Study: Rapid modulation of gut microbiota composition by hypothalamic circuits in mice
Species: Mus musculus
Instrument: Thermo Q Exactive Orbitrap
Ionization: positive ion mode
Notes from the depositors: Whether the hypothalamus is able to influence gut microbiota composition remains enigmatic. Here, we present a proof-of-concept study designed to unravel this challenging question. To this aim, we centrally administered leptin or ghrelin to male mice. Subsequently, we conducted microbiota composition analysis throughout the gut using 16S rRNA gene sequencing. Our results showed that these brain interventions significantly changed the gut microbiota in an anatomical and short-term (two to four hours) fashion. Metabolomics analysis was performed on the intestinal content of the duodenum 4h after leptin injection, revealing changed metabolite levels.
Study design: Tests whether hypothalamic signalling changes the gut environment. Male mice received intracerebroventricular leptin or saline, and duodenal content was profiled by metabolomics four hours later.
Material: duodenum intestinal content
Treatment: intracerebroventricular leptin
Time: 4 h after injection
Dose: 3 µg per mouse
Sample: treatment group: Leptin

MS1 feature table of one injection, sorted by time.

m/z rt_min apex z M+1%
174.1276 15.92 4.1e4 - -
260.1966 15.97 1.5e6 1 11
418.2652 15.97 3.2e5 - -
280.6734 15.97 1.1e5 - -
492.2418 16.03 6.7e4 - -
312.1662 16.03 6.1e4 - -
137.0513 16.03 4.2e4 - -
205.1188 16.08 1.9e5 - -
375.2343 16.08 1.7e5 - -
324.1661 16.08 1.5e5 - -
331.2083 16.08 1.4e5 - -
152.0585 16.08 7.7e4 - -
213.1232 16.08 4.8e4 - -
426.3210 16.08 3.7e4 - -
639.5738 16.08 3.4e4 - -
104.0706 16.13 1.8e6 - -
118.0792 16.13 1.4e6 - -
164.0846 16.13 7.3e5 - -
311.1458 16.13 5.1e5 - -
320.1569 16.13 2.6e5 - -
269.1353 16.13 2.2e5 - -
333.1276 16.13 2.2e5 - -
93.0448 16.13 1.6e5 - -
342.1386 16.13 1.4e5 - -
82.0518 16.13 1.3e5 - -
339.1422 16.13 1.0e5 - -
194.0325 16.13 9.9e4 - -
365.0650 16.13 8.2e4 - -
224.0515 16.13 8.0e4 - -
138.0549 16.13 4.6e4 - -
306.1591 16.19 5.8e5 - -
187.0698 16.19 4.7e5 - -
83.0581 16.19 4.6e5 - -
317.2181 16.19 3.5e5 - -
200.0405 16.19 3.2e5 - -
164.0911 16.19 2.7e5 - -
312.1774 16.19 2.3e5 - -
156.0855 16.19 2.1e5 - -
83.0809 16.19 1.9e5 - -
156.0258 16.19 1.4e5 - -
256.0012 16.19 1.3e5 - -
138.0662 16.19 8.0e4 - -
599.8559 16.19 7.5e4 - -
156.5926 16.19 5.8e4 - -
373.3138 16.19 4.5e4 - -
172.1524 16.19 4.4e4 - -
157.1333 16.19 3.9e4 - -
277.9830 16.19 3.2e4 - -
409.2440 16.24 1.5e5 - -
209.0518 16.24 7.9e4 - -
387.0467 16.24 4.1e4 - -
114.0625 16.29 5.9e5 - -
274.2122 16.29 3.1e5 - -
349.1902 16.29 1.2e5 - -
166.0974 16.29 7.2e4 - -
471.2917 16.29 6.9e4 - -
343.2334 16.29 5.5e4 - -
85.0761 16.29 3.8e4 - -
74.0601 16.35 1.4e6 - -
107.9669 16.35 2.5e5 - -
345.2241 16.35 1.7e5 - -
120.0947 16.35 9.5e4 - -
147.0845 16.35 4.9e4 - -
154.0974 16.35 3.3e4 - -
123.0552 16.40 1.0e6 - -
161.1284 16.40 4.7e5 - -
253.1292 16.40 2.5e5 - -
278.1530 16.40 2.5e5 - -
174.1237 16.40 6.5e4 - -
134.0712 16.40 5.3e4 - -
636.5544 16.40 4.8e4 - -
149.0710 16.40 3.9e4 - -
103.9552 16.40 3.6e4 - -
79.9897 16.46 9.0e5 - -
141.1134 16.46 6.8e5 - -
489.1144 16.46 6.4e5 1 15
347.2285 16.46 3.6e5 - -
303.2023 16.46 2.1e5 - -
110.0596 16.46 1.0e5 - -
214.1185 16.46 4.2e4 - -
409.3135 16.46 4.2e4 - -
349.2302 16.51 1.1e6 - -
197.1008 16.51 1.1e6 1 8
176.1164 16.51 8.0e5 - -
130.0974 16.51 3.6e5 - -
146.1652 16.51 3.3e5 - -
371.2123 16.51 2.4e5 - -
376.2954 16.51 2.4e5 - -
158.0924 16.51 2.3e5 - -
288.1776 16.51 1.8e5 - -
352.2959 16.51 1.3e5 - -
358.1847 16.51 1.1e5 - -
184.1442 16.51 1.0e5 - -
184.1241 16.51 8.9e4 - -
275.0435 16.51 8.6e4 - -
150.0774 16.51 8.2e4 - -
115.0723 16.51 7.5e4 - -
230.1861 16.51 5.5e4 - -
181.0971 16.51 4.3e4 - -
186.0873 16.51 4.2e4 - -
166.0724 16.51 4.2e4 - -
141.0481 16.51 4.0e4 - -
611.5428 16.51 3.9e4 - -
165.0546 16.51 3.3e4 - -
74.0965 16.56 1.8e6 - -
388.2547 16.56 3.2e5 1 20
375.2345 16.56 2.7e5 - -
219.0828 16.56 1.1e5 - -
75.0553 16.56 1.1e5 - -
414.2452 16.56 9.2e4 - -
191.1390 16.56 8.6e4 - -
400.2952 16.56 8.2e4 - -
260.0960 16.56 7.9e4 - -
117.1023 16.56 7.0e4 - -
213.0746 16.56 6.9e4 - -
87.0553 16.56 4.5e4 - -
68.0496 16.56 4.0e4 - -
157.1084 16.56 3.7e4 - -
170.0923 16.62 1.4e6 - -
274.1870 16.62 1.2e6 1 11
123.0552 16.62 1.1e6 - -
132.0656 16.62 5.8e5 - -
132.1071 16.62 2.3e5 - -
114.0339 16.62 1.8e5 - -
83.0403 16.62 1.8e5 - -
133.0990 16.62 1.3e5 - -
132.0614 16.62 1.0e5 - -
118.0818 16.62 9.1e4 - -
166.0802 16.62 8.4e4 - -
282.0781 16.62 7.6e4 - -
143.1179 16.62 6.6e4 - -
166.1225 16.62 4.9e4 - -
185.1160 16.62 4.4e4 - -
148.0869 16.62 4.0e4 - -
406.2945 16.62 3.9e4 - -
279.1559 16.62 3.3e4 - -
257.1241 16.67 1.7e6 - -
246.1809 16.67 7.1e5 - -
338.1817 16.67 3.3e5 - -
241.1292 16.67 2.3e5 - -
95.0565 16.67 4.1e4 - -
156.0721 16.73 8.0e5 - -
94.0621 16.73 4.7e5 - -
70.0653 16.73 4.3e5 - -
150.0759 16.73 3.7e5 - -
132.0967 16.73 2.7e5 - -
290.1818 16.73 1.6e5 - -
132.1083 16.73 1.0e5 - -
199.1315 16.73 9.0e4 - -
121.0811 16.73 6.8e4 - -
87.0998 16.73 6.5e4 - -
360.2235 16.73 5.8e4 - -
103.0543 16.73 4.8e4 - -
317.2180 16.78 3.8e5 - -
249.0955 16.78 1.6e5 - -
338.2071 16.78 1.2e5 - -
114.0555 16.78 1.0e5 - -
298.1506 16.78 9.6e4 - -
242.1497 16.78 6.3e4 - -
374.2392 16.78 5.1e4 - -
95.0240 16.78 4.0e4 - -
570.3242 16.83 1.2e6 1 27
118.0661 16.83 1.1e6 - -
125.0709 16.83 7.3e5 - -
121.0648 16.83 5.4e5 - -
177.1021 16.83 5.3e5 - -
160.0756 16.83 3.1e5 - -
347.2284 16.83 2.8e5 - -
75.0571 16.83 2.4e5 - -
161.1072 16.83 2.1e5 - -
75.0634 16.83 1.9e5 - -
149.0743 16.83 1.7e5 - -
89.0709 16.83 1.7e5 - -
114.1276 16.83 1.6e5 - -
154.0722 16.83 1.4e5 - -
201.1232 16.83 1.3e5 - -
285.1188 16.83 1.3e5 - -
110.0600 16.83 1.3e5 - -
130.1226 16.83 1.2e5 - -
592.3058 16.83 9.2e4 - -
343.2332 16.83 8.7e4 - -
196.0968 16.83 8.5e4 - -
186.1236 16.83 8.3e4 - -
380.3265 16.83 8.1e4 - -
231.1702 16.83 8.1e4 - -
126.1277 16.83 6.6e4 - -
140.0705 16.83 6.4e4 - -
166.0975 16.83 6.3e4 - -
131.1204 16.83 6.0e4 - -
123.0917 16.83 5.6e4 - -
182.0924 16.83 5.5e4 - -
199.1077 16.83 4.8e4 - -
170.0811 16.83 4.7e4 - -
188.1280 16.83 4.6e4 - -
483.2924 16.83 4.5e4 - -
172.0967 16.83 3.8e4 - -
145.0971 16.83 3.4e4 - -
214.6468 16.89 1.3e6 2 23
79.9897 16.89 8.0e5 - -
242.6417 16.89 3.4e5 2 28
333.2128 16.89 1.7e5 - -
575.3146 16.89 1.4e5 - -
373.2191 16.89 1.4e5 - -
285.6655 16.89 8.3e4 - -
428.2864 16.89 7.7e4 - -
171.1128 16.89 5.0e4 - -
167.0818 16.89 4.8e4 - -
400.3207 16.89 4.3e4 - -
136.0481 16.94 9.4e5 1 6
272.1713 16.94 4.4e5 - -
67.0418 16.94 4.1e5 - -
343.2084 16.94 3.5e5 - -
146.1652 16.94 3.5e5 - -
169.0944 16.94 3.1e5 - -
129.1022 16.94 3.0e5 - -
137.1035 16.94 2.6e5 - -
148.1098 16.94 2.3e5 - -
191.0766 16.94 2.3e5 - -
260.1714 16.94 2.1e5 - -
386.2395 16.94 2.0e5 - -
187.1804 16.94 2.0e5 - -
315.2007 16.94 1.5e5 - -
152.0220 16.94 1.3e5 - -
247.0373 16.94 1.3e5 - -
342.1767 16.94 1.3e5 - -
154.1236 16.94 1.1e5 - -
288.6658 16.94 5.3e4 - -
228.1705 16.94 5.2e4 - -
172.1080 16.94 5.0e4 - -
276.0539 16.94 3.9e4 - -
232.1653 16.99 3.3e5 - -
276.1914 16.99 2.1e5 - -
462.2668 16.99 7.7e4 - -
645.3307 16.99 6.8e4 - -
560.3398 16.99 5.6e4 - -
271.1399 16.99 4.4e4 - -
189.1022 16.99 3.7e4 - -
173.1284 17.05 2.0e5 - -
310.1757 17.05 1.3e5 - -
417.2449 17.05 1.2e5 - -
323.1692 17.05 9.4e4 - -
246.1810 17.10 1.3e6 1 13
369.2492 17.10 6.0e5 1 18
114.0622 17.10 4.7e5 - -
249.0956 17.10 1.9e5 - -
114.0992 17.10 1.5e5 - -
506.3010 17.10 1.2e5 2 61
268.1628 17.10 8.8e4 - -
288.2278 17.10 6.0e4 - -
128.0706 17.15 9.1e5 - -
257.1241 17.15 8.4e5 1 12
205.1545 17.15 4.7e5 - -
123.5942 17.15 3.3e5 - -
241.1293 17.15 2.5e5 - -
329.1927 17.15 7.1e4 - -
127.0614 17.15 4.2e4 - -
107.0604 17.15 3.9e4 - -
279.1061 17.21 1.5e5 - -
260.1965 17.31 4.2e5 - -
345.2129 17.31 1.4e5 - -
473.2710 17.31 5.7e4 - -
317.1928 17.37 4.9e5 - -
115.0865 17.37 3.9e5 - -
338.1819 17.37 3.1e5 - -
597.8524 17.37 4.8e4 - -
166.0936 17.37 4.7e4 - -
346.2081 17.37 4.5e4 - -
181.0971 17.37 4.3e4 - -
112.0588 17.37 4.3e4 - -
179.1178 17.37 4.1e4 - -
137.1073 17.37 3.9e4 - -
93.0651 17.37 3.8e4 - -
214.1185 17.37 3.7e4 - -
135.0877 17.37 3.7e4 - -
155.9738 17.37 3.6e4 - -
112.0393 17.37 3.2e4 - -
144.9821 17.42 9.9e5 - -
114.0329 17.42 1.3e5 - -
110.0598 17.42 9.5e4 - -
359.2032 17.42 7.0e4 - -
262.1758 17.42 5.8e4 - -
330.2787 17.42 4.6e4 - -
114.0757 17.42 4.3e4 - -
154.0974 17.42 3.9e4 - -
160.1080 17.42 3.8e4 - -
132.0656 17.48 3.3e5 - -
129.0740 17.48 6.1e4 - -
291.0324 17.48 4.1e4 - -
241.1545 17.48 3.7e4 - -
639.5741 17.48 3.3e4 - -
119.0162 17.48 3.2e4 - -
104.0706 17.53 1.2e6 - -
428.7841 17.53 1.3e5 2 51
97.0396 17.53 8.0e4 - -
114.0740 17.53 7.1e4 - -
298.1507 17.53 6.7e4 - -
426.3205 17.53 3.6e4 - -
284.1350 17.58 7.5e5 - -
310.1757 17.58 1.4e5 - -
132.0965 17.58 9.4e4 - -
207.6391 17.58 6.9e4 - -
176.1030 17.58 3.9e4 - -
288.2278 17.64 6.1e5 1 13
243.1086 17.64 5.7e5 - -
270.1194 17.64 5.1e5 - -
144.6177 17.64 1.9e5 - -
218.1498 17.64 8.8e4 - -
301.1867 17.64 7.0e4 - -
306.1971 17.64 4.1e4 - -
113.1074 17.64 3.4e4 - -
260.1714 17.69 2.6e5 - -
292.1012 17.69 1.5e5 - -
235.0799 17.69 1.4e5 - -
347.2032 17.69 1.3e5 - -
213.6391 17.69 1.1e5 - -
402.2343 17.69 1.1e5 - -
284.1713 17.69 5.6e4 - -
81.0255 17.69 4.6e4 - -
289.1866 17.80 3.0e5 - -
83.0404 17.80 1.5e5 - -
114.0342 17.80 1.4e5 - -
265.0904 17.80 1.1e5 - -
278.1280 17.80 8.3e4 - -
336.2438 17.80 6.0e4 - -
331.1974 17.85 1.5e5 - -
83.0813 17.85 9.7e4 - -
138.1025 17.85 5.6e4 - -
183.9651 17.85 3.4e4 - -
246.1559 17.90 1.8e6 1 9
104.0706 17.90 1.5e6 - -
150.1277 17.90 3.4e4 - -
513.3089 17.96 1.5e5 2 60
92.0368 17.96 4.2e4 - -
227.9255 17.96 3.6e4 - -
151.6255 18.01 9.8e5 2 17
319.1972 18.01 1.6e5 - -
302.2436 18.01 5.5e4 - -
105.1103 18.01 3.5e4 - -
156.1132 18.01 3.5e4 - -
90.0942 18.06 4.3e4 - -
122.0844 18.12 1.4e6 - -
276.1663 18.12 1.3e6 1 8
123.0553 18.12 1.2e6 - -
104.0706 18.12 1.2e6 - -
62.0603 18.12 8.6e5 1 3
124.1001 18.12 8.4e5 - -
72.0809 18.12 7.9e5 - -
141.1134 18.12 6.0e5 - -
79.9898 18.12 6.0e5 - -
349.2078 18.12 5.2e5 - -
61.0399 18.12 4.8e5 - -
232.1402 18.12 4.7e5 - -
94.0621 18.12 3.5e5 1 10
91.0520 18.12 1.3e5 - -
371.1898 18.12 1.2e5 - -
114.0555 18.12 9.1e4 - -
275.1710 18.12 8.1e4 - -
333.1877 18.12 6.4e4 - -
257.1241 18.12 6.2e4 - -
166.0805 18.12 6.0e4 - -
118.0818 18.12 5.9e4 - -
115.0724 18.12 5.8e4 - -
174.1276 18.12 4.1e4 - -
786.5980 18.12 3.8e4 - -
97.0635 18.12 3.8e4 - -
113.0903 18.12 3.7e4 - -
85.0761 18.12 3.7e4 - -
100.0393 18.12 3.5e4 - -
144.9821 18.17 1.1e6 - -
170.1651 18.17 6.4e5 - -
305.1815 18.17 1.4e5 - -
150.0768 18.17 1.2e5 - -
332.1924 18.17 7.5e4 - -
137.0652 18.17 6.0e4 - -
154.0862 18.17 4.9e4 - -
409.3136 18.17 3.7e4 - -
247.1009 18.17 3.6e4 - -
345.0776 18.17 3.4e4 - -
179.1178 18.17 3.3e4 - -
114.0791 18.17 3.3e4 - -
347.2032 18.22 7.3e4 - -
89.0791 18.22 4.4e4 - -
172.1080 18.22 4.0e4 - -
155.9739 18.22 3.8e4 - -
114.0763 18.22 3.5e4 - -
218.1498 18.28 1.5e6 - -
240.1316 18.28 2.1e5 - -
200.1393 18.28 3.2e4 - -
83.0578 18.39 3.4e5 - -
289.1615 18.39 2.4e5 - -
83.0399 18.39 1.5e5 - -
114.0333 18.39 1.4e5 - -
110.0600 18.39 1.0e5 - -
131.1292 18.39 7.2e4 - -
248.1602 18.44 1.7e6 1 10
79.9898 18.44 6.2e5 - -
270.1420 18.44 2.4e5 - -
303.1773 18.44 1.6e5 - -
363.1982 18.44 7.1e4 - -
115.0725 18.44 4.7e4 - -
